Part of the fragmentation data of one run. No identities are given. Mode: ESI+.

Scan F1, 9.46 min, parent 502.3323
|m/z|Height [%]|
|-----|-----|
|104.1093|25|
|146.9838|29|
|161.1333|21|
|265.0589|17|
|293.2077|28|
|337.2667|20|
|443.2552|100|
|443.3235|17|
|444.2593|54|
|445.2734|33|
|469.3649|18|
|499.2960|17|
|499.3835|45|
|500.3841|43|

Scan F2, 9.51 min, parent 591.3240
|m/z|Height [%]|
|-----|-----|
|180.1035|44|
|181.1062|7|
|271.1434|3|
|293.2101|9|
|299.1410|100|
|300.1450|21|
|300.1844|3|
|301.1494|4|
|305.1884|3|
|317.2086|4|
|318.2162|2|
|321.2001|3|
|323.1679|3|
|588.4202|2|

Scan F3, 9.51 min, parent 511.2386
|m/z|Height [%]|
|-----|-----|
|124.0881|2|
|124.9998|3|
|159.1178|3|
|181.0533|2|
|183.9993|2|
|184.0757|12|
|327.2983|4|
|393.2103|5|
|407.2167|2|
|439.2294|2|
|451.2214|3|
|452.2247|11|
|453.2268|8|
|511.2376|100|

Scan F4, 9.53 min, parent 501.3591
|m/z|Height [%]|
|-----|-----|
|104.1080|7|
|133.0920|3|
|161.1325|3|
|179.1299|2|
|233.1538|4|
|264.0989|3|
|311.1954|4|
|327.1856|3|
|443.2655|3|
|481.3655|3|
|482.2643|3|
|498.3625|4|
|499.3754|17|
|501.3597|100|

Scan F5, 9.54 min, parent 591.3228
|m/z|Height [%]|
|-----|-----|
|113.0671|6|
|126.0902|6|
|133.0876|7|
|166.0875|7|
|180.1034|67|
|181.1012|10|
|218.0972|5|
|271.1451|8|
|293.2095|17|
|299.1419|100|
|300.1434|29|
|301.1524|5|
|305.1896|7|
|588.3977|6|

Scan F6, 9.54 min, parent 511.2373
|m/z|Height [%]|
|-----|-----|
|98.9832|10|
|154.0709|8|
|170.0977|8|
|184.0744|53|
|309.1732|9|
|343.1527|8|
|451.0133|8|
|451.2154|9|
|452.2322|14|
|453.2284|23|
|482.2730|8|
|492.3400|8|
|509.3328|15|
|511.2372|100|

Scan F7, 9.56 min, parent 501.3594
|m/z|Height [%]|
|-----|-----|
|135.1234|3|
|145.0103|4|
|173.1347|3|
|183.0543|3|
|188.0634|3|
|193.1622|3|
|302.1522|3|
|368.3513|3|
|459.4282|3|
|490.9910|3|
|498.2632|3|
|498.3690|4|
|499.3770|11|
|501.3584|100|

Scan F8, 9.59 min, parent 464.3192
|m/z|Height [%]|
|-----|-----|
|121.1022|10|
|149.0974|25|
|155.0092|16|
|165.0921|10|
|189.1306|13|
|292.3025|100|
|293.3084|25|
|310.3139|28|
|311.1945|11|
|327.1887|10|
|390.2809|22|
|391.2958|9|
|446.3088|20|
|464.3231|12|

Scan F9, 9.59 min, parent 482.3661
|m/z|Height [%]|
|-----|-----|
|104.1077|66|
|125.0021|64|
|145.1073|12|
|149.0332|11|
|149.0969|12|
|165.0924|45|
|181.0253|35|
|184.0743|100|
|185.0806|14|
|191.1120|12|
|229.2019|12|
|370.2049|11|
|480.3477|45|
|482.3659|45|

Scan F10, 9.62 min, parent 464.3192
|m/z|Height [%]|
|-----|-----|
|95.0874|5|
|98.9855|5|
|109.1019|5|
|149.0972|10|
|155.0115|15|
|189.1349|4|
|292.3016|100|
|293.3040|21|
|310.3137|34|
|311.3224|6|
|390.2772|8|
|391.2843|4|
|446.3123|9|
|464.3165|10|

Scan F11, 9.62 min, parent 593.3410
|m/z|Height [%]|
|-----|-----|
|124.0792|3|
|126.0914|3|
|180.1035|63|
|181.1075|10|
|271.1474|3|
|293.2072|5|
|299.1416|40|
|300.1461|7|
|301.1578|100|
|302.1588|22|
|321.2412|4|
|345.1842|3|
|534.2830|3|
|591.3937|3|

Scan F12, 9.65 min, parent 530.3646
|m/z|Height [%]|
|-----|-----|
|104.1076|17|
|133.0967|15|
|146.9804|21|
|147.0014|10|
|177.1142|18|
|187.1264|11|
|189.0984|11|
|262.1286|11|
|409.3501|12|
|427.1711|10|
|470.1746|10|
|471.2872|100|
|472.2898|27|
|530.3638|24|

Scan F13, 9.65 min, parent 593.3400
|m/z|Height [%]|
|-----|-----|
|102.0672|5|
|104.1093|4|
|133.0868|4|
|180.1037|57|
|181.1045|6|
|273.1621|5|
|293.2077|6|
|299.1426|30|
|300.1435|3|
|301.1566|100|
|302.1600|25|
|303.1693|7|
|305.1927|4|
|325.2184|3|

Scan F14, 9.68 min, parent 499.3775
|m/z|Height [%]|
|-----|-----|
|165.0942|22|
|184.0748|31|
|196.0828|16|
|238.1085|22|
|253.1696|16|
|259.0674|16|
|279.1738|15|
|339.2912|18|
|358.2252|15|
|358.6806|15|
|431.2543|21|
|481.3275|17|
|497.3322|47|
|499.3794|100|

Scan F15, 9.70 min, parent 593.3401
|m/z|Height [%]|
|-----|-----|
|146.0996|3|
|180.1032|43|
|181.1094|5|
|273.1638|5|
|293.2133|7|
|299.1410|9|
|300.1405|3|
|301.1580|100|
|302.1619|22|
|303.1612|3|
|305.1880|3|
|321.2431|5|
|322.2416|3|
|470.2763|3|

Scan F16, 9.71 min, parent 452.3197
|m/z|Height [%]|
|-----|-----|
|155.0131|17|
|168.1030|12|
|201.1648|17|
|203.1147|12|
|215.9256|12|
|280.3034|100|
|281.3059|17|
|282.3416|21|
|298.3083|35|
|319.2099|17|
|337.2085|24|
|365.2310|11|
|378.2799|24|
|452.3228|27|

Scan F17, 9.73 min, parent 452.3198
|m/z|Height [%]|
|-----|-----|
|107.0831|15|
|113.0615|9|
|149.1330|9|
|155.0737|11|
|182.0882|10|
|217.1113|9|
|225.0874|11|
|280.3030|100|
|281.3069|22|
|298.3102|14|
|337.2083|12|
|345.1955|10|
|378.2818|11|
|379.1627|11|

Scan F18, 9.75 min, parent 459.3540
|m/z|Height [%]|
|-----|-----|
|91.0549|5|
|93.0689|6|
|107.0831|7|
|131.0859|6|
|135.1184|7|
|149.0976|100|
|150.1016|16|
|165.0955|18|
|182.0829|5|
|187.1552|6|
|189.1225|6|
|201.1658|6|
|215.1799|6|
|425.3376|5|

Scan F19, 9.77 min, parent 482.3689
|m/z|Height [%]|
|-----|-----|
|98.9860|15|
|101.0573|16|
|104.1083|78|
|125.0025|33|
|155.0152|19|
|165.0942|29|
|166.0930|14|
|173.0170|14|
|184.0751|100|
|205.1228|18|
|240.0992|13|
|313.2776|58|
|480.3470|16|
|482.3688|56|

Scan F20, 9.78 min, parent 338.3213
|m/z|Height [%]|
|-----|-----|
|64.0415|3|
|123.1166|3|
|141.9753|3|
|161.1362|4|
|185.1320|2|
|227.1741|2|
|254.2837|4|
|267.7543|2|
|268.3028|100|
|269.3051|25|
|270.3124|4|
|310.3282|3|
|311.3376|3|
|338.3215|56|

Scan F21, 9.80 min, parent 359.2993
|m/z|Height [%]|
|-----|-----|
|95.0872|48|
|107.0871|61|
|109.1032|42|
|121.1031|62|
|135.1181|100|
|147.1178|34|
|149.1339|98|
|151.1134|31|
|161.1334|43|
|163.1494|100|
|177.1649|40|
|181.1234|42|
|189.1658|39|
|359.3006|64|

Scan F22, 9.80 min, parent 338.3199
|m/z|Height [%]|
|-----|-----|
|121.1075|4|
|157.1009|4|
|159.1165|9|
|163.1521|4|
|187.1461|5|
|213.1617|6|
|254.2903|6|
|268.3031|100|
|269.3055|28|
|270.3019|4|
|296.2932|5|
|310.3217|4|
|323.2805|5|
|338.3210|53|

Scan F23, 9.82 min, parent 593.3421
|m/z|Height [%]|
|-----|-----|
|180.1036|40|
|181.1050|10|
|182.1050|3|
|293.2124|5|
|299.1444|4|
|301.1587|100|
|301.2090|3|
|302.1602|21|
|303.1635|4|
|305.1854|6|
|321.2438|3|
|327.2386|4|
|551.2756|9|
|552.2764|4|

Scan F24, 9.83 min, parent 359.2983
|m/z|Height [%]|
|-----|-----|
|95.0869|36|
|107.0868|60|
|109.1021|57|
|121.1025|69|
|135.1183|91|
|147.1181|30|
|149.1337|100|
|151.1145|29|
|161.1342|29|
|163.1483|57|
|175.1505|30|
|189.1659|34|
|195.1399|35|
|359.2992|52|

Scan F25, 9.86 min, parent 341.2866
|m/z|Height [%]|
|-----|-----|
|103.0542|6|
|105.0382|11|
|112.0756|14|
|133.0995|10|
|135.0445|100|
|174.0665|6|
|185.1283|9|
|213.1687|14|
|215.1839|9|
|222.1869|16|
|265.1198|6|
|269.3067|18|
|283.2641|7|
|339.3203|10|

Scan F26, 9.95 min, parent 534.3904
|m/z|Height [%]|
|-----|-----|
|86.1003|13|
|104.1084|100|
|107.0876|13|
|118.0811|16|
|124.9961|30|
|133.0925|22|
|135.0859|15|
|169.9794|13|
|184.0734|91|
|198.8342|13|
|255.0999|15|
|314.1308|18|
|362.2989|17|
|534.3830|53|

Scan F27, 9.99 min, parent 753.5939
|m/z|Height [%]|
|-----|-----|
|135.1151|10|
|149.1302|16|
|163.1456|11|
|177.1611|8|
|195.1353|13|
|203.1764|5|
|209.1498|9|
|249.1811|10|
|263.1964|8|
|323.2684|11|
|341.2791|21|
|342.2827|6|
|359.2901|100|
|360.2935|30|

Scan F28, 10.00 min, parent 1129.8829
|m/z|Height [%]|
|-----|-----|
|149.1301|3|
|163.1458|3|
|177.1607|3|
|195.1345|4|
|209.1495|3|
|223.1657|3|
|249.1801|3|
|263.1968|3|
|323.2690|5|
|341.2790|13|
|342.2819|4|
|359.2905|100|
|360.2930|24|
|361.2951|3|

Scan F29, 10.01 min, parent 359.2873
|m/z|Height [%]|
|-----|-----|
|95.0838|34|
|107.0835|75|
|109.0993|45|
|121.0988|65|
|123.1136|26|
|133.0980|27|
|135.1134|99|
|147.1130|31|
|149.1286|100|
|161.1290|30|
|163.1440|54|
|189.1584|24|
|195.1335|34|
|359.2861|40|

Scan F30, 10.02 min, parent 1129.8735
|m/z|Height [%]|
|-----|-----|
|149.1286|4|
|163.1439|5|
|169.1183|4|
|195.1326|5|
|209.1475|5|
|223.1639|3|
|245.2197|4|
|249.1788|5|
|263.1942|4|
|323.2657|5|
|341.2759|14|
|342.2790|4|
|359.2868|100|
|360.2901|24|

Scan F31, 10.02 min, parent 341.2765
|m/z|Height [%]|
|-----|-----|
|107.0831|41|
|109.0978|42|
|133.0977|43|
|135.1129|83|
|147.1101|70|
|157.0972|38|
|159.1141|52|
|161.1255|51|
|187.1462|52|
|199.1447|39|
|201.1578|41|
|213.1563|55|
|229.1884|37|
|323.2647|100|

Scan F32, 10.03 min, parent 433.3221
|m/z|Height [%]|
|-----|-----|
|145.0965|8|
|147.1140|10|
|151.0740|10|
|159.1122|8|
|161.1295|18|
|173.1277|13|
|255.2045|100|
|256.2084|21|
|257.2110|8|
|273.2152|81|
|274.2165|34|
|357.2706|9|
|415.3114|20|
|416.3126|10|

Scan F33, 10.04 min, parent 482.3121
|m/z|Height [%]|
|-----|-----|
|95.0839|4|
|98.9817|6|
|109.0971|6|
|123.1109|4|
|155.0063|5|
|161.1244|4|
|165.0825|4|
|267.2616|3|
|310.3014|14|
|311.3075|10|
|341.2958|100|
|342.2994|23|
|343.2971|9|
|480.3310|4|

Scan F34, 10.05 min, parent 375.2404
|m/z|Height [%]|
|-----|-----|
|109.0253|12|
|127.0709|10|
|137.0931|11|
|153.1298|11|
|159.1197|11|
|177.1582|11|
|180.1498|12|
|183.1126|16|
|243.8233|12|
|267.1309|11|
|313.1903|14|
|337.2261|11|
|358.2887|13|
|375.2410|100|

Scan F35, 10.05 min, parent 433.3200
|m/z|Height [%]|
|-----|-----|
|147.1154|18|
|151.0696|14|
|159.1112|15|
|161.1280|30|
|173.1214|17|
|196.0673|12|
|253.1864|12|
|255.2036|100|
|256.2074|35|
|273.2154|63|
|274.2224|19|
|357.2772|23|
|415.3092|17|
|416.3134|18|

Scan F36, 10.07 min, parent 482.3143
|m/z|Height [%]|
|-----|-----|
|97.1010|4|
|98.9832|5|
|109.0990|4|
|155.0045|7|
|165.0829|7|
|166.0881|3|
|173.0194|3|
|216.0559|4|
|267.2667|6|
|310.3018|17|
|311.3074|6|
|341.2977|100|
|342.3008|19|
|343.2969|7|

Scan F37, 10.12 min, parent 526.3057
|m/z|Height [%]|
|-----|-----|
|98.9832|7|
|104.1048|20|
|124.9968|8|
|155.0069|15|
|173.0172|8|
|184.0699|90|
|185.0727|9|
|258.1058|6|
|341.2996|100|
|342.3013|26|
|354.2936|9|
|355.2974|6|
|506.3506|5|
|524.3601|16|

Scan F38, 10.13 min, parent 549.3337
|m/z|Height [%]|
|-----|-----|
|104.1066|3|
|146.9818|4|
|180.0984|14|
|181.1045|3|
|229.1637|7|
|248.2083|3|
|257.1612|100|
|258.1625|19|
|341.2978|8|
|443.2474|4|
|461.2603|14|
|462.2630|5|
|487.2756|8|
|488.2821|8|

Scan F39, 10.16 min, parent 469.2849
|m/z|Height [%]|
|-----|-----|
|98.9838|64|
|109.1010|14|
|153.9939|7|
|155.0088|100|
|161.1269|10|
|173.0204|13|
|191.1799|8|
|210.9567|12|
|229.0462|11|
|263.1994|11|
|294.3121|12|
|397.2260|7|
|407.3215|8|
|412.3139|8|

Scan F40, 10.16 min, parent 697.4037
|m/z|Height [%]|
|-----|-----|
|148.1236|6|
|165.0819|6|
|177.1104|12|
|188.0974|10|
|221.1271|10|
|281.2428|6|
|320.2116|8|
|341.3036|6|
|353.2122|9|
|375.2464|6|
|422.3247|9|
|496.3069|7|
|565.2889|7|
|697.4031|100|

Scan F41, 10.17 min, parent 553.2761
|m/z|Height [%]|
|-----|-----|
|257.1595|4|
|258.1622|4|
|283.9659|4|
|341.2984|5|
|409.2358|4|
|509.2568|13|
|510.2579|4|
|524.2292|4|
|525.2823|9|
|526.2889|5|
|535.2610|7|
|551.2683|4|
|551.3510|38|
|553.2748|100|

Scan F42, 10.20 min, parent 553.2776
|m/z|Height [%]|
|-----|-----|
|133.0855|6|
|177.1098|5|
|187.0632|5|
|257.1663|7|
|258.1667|9|
|453.2669|5|
|481.2560|5|
|506.2340|5|
|509.2488|11|
|510.2403|5|
|525.2772|14|
|526.2875|6|
|551.3502|29|
|553.2740|100|

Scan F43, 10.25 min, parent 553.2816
|m/z|Height [%]|
|-----|-----|
|177.1177|2|
|421.1985|2|
|452.2541|2|
|453.2659|3|
|465.2275|3|
|481.2578|3|
|509.2539|10|
|510.2589|6|
|525.2874|12|
|526.2799|2|
|526.3088|4|
|535.2729|5|
|551.3670|5|
|553.2800|100|

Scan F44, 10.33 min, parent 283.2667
|m/z|Height [%]|
|-----|-----|
|93.0704|35|
|95.0864|39|
|97.0650|36|
|107.0862|100|
|109.1012|51|
|111.0809|30|
|121.1017|74|
|135.1169|92|
|139.1123|41|
|149.1322|90|
|153.1267|33|
|163.1479|64|
|167.1431|26|
|177.1643|34|

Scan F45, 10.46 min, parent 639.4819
|m/z|Height [%]|
|-----|-----|
|117.0955|7|
|133.0872|11|
|321.2046|26|
|323.2490|8|
|327.2292|11|
|339.2198|87|
|340.2179|21|
|341.2061|22|
|343.2213|10|
|357.2277|100|
|358.2322|46|
|375.2387|29|
|376.2418|8|
|639.4859|23|

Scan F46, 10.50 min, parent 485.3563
|m/z|Height [%]|
|-----|-----|
|139.0528|4|
|149.0959|5|
|182.0817|6|
|184.9521|4|
|247.1226|4|
|279.2051|4|
|303.0635|5|
|309.2753|4|
|313.2707|7|
|321.2723|16|
|322.2823|9|
|327.2236|5|
|483.3427|9|
|485.3578|100|

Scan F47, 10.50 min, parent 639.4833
|m/z|Height [%]|
|-----|-----|
|124.0814|10|
|144.0759|13|
|321.2067|33|
|322.2124|14|
|339.2168|100|
|340.2182|21|
|341.2077|15|
|343.2181|17|
|357.2274|81|
|358.2303|18|
|373.2315|10|
|375.2379|57|
|376.2459|16|
|639.4786|21|

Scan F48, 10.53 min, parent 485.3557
|m/z|Height [%]|
|-----|-----|
|105.0706|2|
|173.0791|2|
|187.0363|2|
|187.0722|4|
|317.8567|3|
|321.2753|24|
|322.2790|5|
|324.2927|3|
|327.2310|3|
|339.2186|3|
|358.2488|3|
|403.9313|3|
|483.3378|4|
|485.3560|100|

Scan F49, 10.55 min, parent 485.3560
|m/z|Height [%]|
|-----|-----|
|161.1310|4|
|165.0876|2|
|186.0621|4|
|188.0739|3|
|193.1572|3|
|201.1634|2|
|203.1729|3|
|281.1014|2|
|321.2733|21|
|321.3353|2|
|322.2757|7|
|423.3556|4|
|483.3409|5|
|485.3560|100|

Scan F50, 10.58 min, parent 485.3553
|m/z|Height [%]|
|-----|-----|
|149.1334|3|
|160.0768|3|
|173.1324|3|
|180.0993|5|
|182.0626|3|
|221.1897|3|
|245.2229|3|
|321.2717|25|
|322.2772|6|
|357.2281|4|
|423.3586|3|
|483.3154|3|
|483.3708|4|
|485.3549|100|

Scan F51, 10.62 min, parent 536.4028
|m/z|Height [%]|
|-----|-----|
|104.1060|75|
|105.1101|9|
|124.9986|12|
|155.9860|8|
|180.8439|7|
|184.0699|100|
|185.0735|8|
|187.0619|13|
|357.2294|10|
|420.2162|8|
|478.2327|41|
|479.2382|19|
|534.3752|7|
|536.3987|68|

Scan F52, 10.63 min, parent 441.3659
|m/z|Height [%]|
|-----|-----|
|107.0878|22|
|121.1015|23|
|135.1143|19|
|137.0950|22|
|140.0660|36|
|149.0900|19|
|149.1274|21|
|151.0738|21|
|159.1117|27|
|165.0889|100|
|175.1419|18|
|189.1599|18|
|229.1898|22|
|357.2230|18|

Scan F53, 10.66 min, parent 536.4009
|m/z|Height [%]|
|-----|-----|
|104.1056|81|
|124.9968|25|
|166.0583|22|
|184.0706|100|
|185.0730|13|
|187.0610|19|
|229.1165|10|
|237.1082|14|
|240.0980|14|
|478.2319|23|
|518.3896|10|
|534.2825|11|
|534.3843|31|
|536.4005|72|

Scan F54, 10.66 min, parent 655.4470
|m/z|Height [%]|
|-----|-----|
|185.0100|25|
|215.0560|32|
|271.0783|39|
|289.0905|25|
|337.1767|31|
|353.1695|43|
|355.1786|69|
|357.1740|27|
|371.1838|100|
|372.1879|36|
|373.1843|67|
|375.1788|24|
|391.1986|24|
|653.4231|31|

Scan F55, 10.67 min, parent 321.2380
|m/z|Height [%]|
|-----|-----|
|97.0619|9|
|121.0982|10|
|135.1098|8|
|139.1090|8|
|145.0998|8|
|163.1441|9|
|173.1360|9|
|199.1490|6|
|201.1667|10|
|202.1666|11|
|243.2096|6|
|247.2339|11|
|287.2394|7|
|321.2364|100|

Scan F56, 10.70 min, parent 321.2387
|m/z|Height [%]|
|-----|-----|
|121.0972|13|
|133.0971|15|
|135.1148|16|
|137.1305|20|
|149.1291|13|
|159.1174|14|
|169.0523|13|
|173.1277|18|
|201.1637|15|
|265.2556|13|
|269.2206|17|
|270.2205|15|
|287.2320|14|
|321.2345|100|

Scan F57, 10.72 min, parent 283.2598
|m/z|Height [%]|
|-----|-----|
|93.0693|30|
|95.0859|66|
|97.0638|39|
|107.0839|70|
|109.1003|50|
|111.0805|38|
|121.1001|84|
|125.0945|38|
|135.1144|100|
|139.1104|48|
|149.1305|69|
|163.1461|45|
|177.1612|32|
|247.2401|34|

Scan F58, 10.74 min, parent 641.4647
|m/z|Height [%]|
|-----|-----|
|321.2330|17|
|321.2946|6|
|337.1993|9|
|339.2179|27|
|343.2175|100|
|344.2213|30|
|345.2297|17|
|349.2674|15|
|355.2059|12|
|356.2130|9|
|357.2254|18|
|375.2369|7|
|564.2662|7|
|639.4788|8|

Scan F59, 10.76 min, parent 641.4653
|m/z|Height [%]|
|-----|-----|
|321.2346|17|
|339.2160|41|
|341.2118|10|
|343.2175|100|
|344.2178|32|
|345.2323|19|
|349.2673|11|
|355.2129|11|
|356.2160|8|
|357.2253|29|
|358.2336|9|
|375.2360|14|
|376.2375|8|
|639.4802|9|

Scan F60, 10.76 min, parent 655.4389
|m/z|Height [%]|
|-----|-----|
|189.0045|17|
|215.0505|18|
|299.1118|19|
|321.2360|18|
|336.1735|27|
|337.1767|45|
|353.1731|37|
|355.1866|38|
|371.1825|100|
|372.1853|45|
|373.1845|39|
|374.1869|21|
|375.1808|30|
|653.4362|22|

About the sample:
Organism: Homo sapiens
Instrument: maXis
Study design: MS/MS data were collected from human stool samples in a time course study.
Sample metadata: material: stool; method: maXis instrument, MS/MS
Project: Human Stool Study from Human Stool
Tags: Human, Time Course, Stool
MassIVE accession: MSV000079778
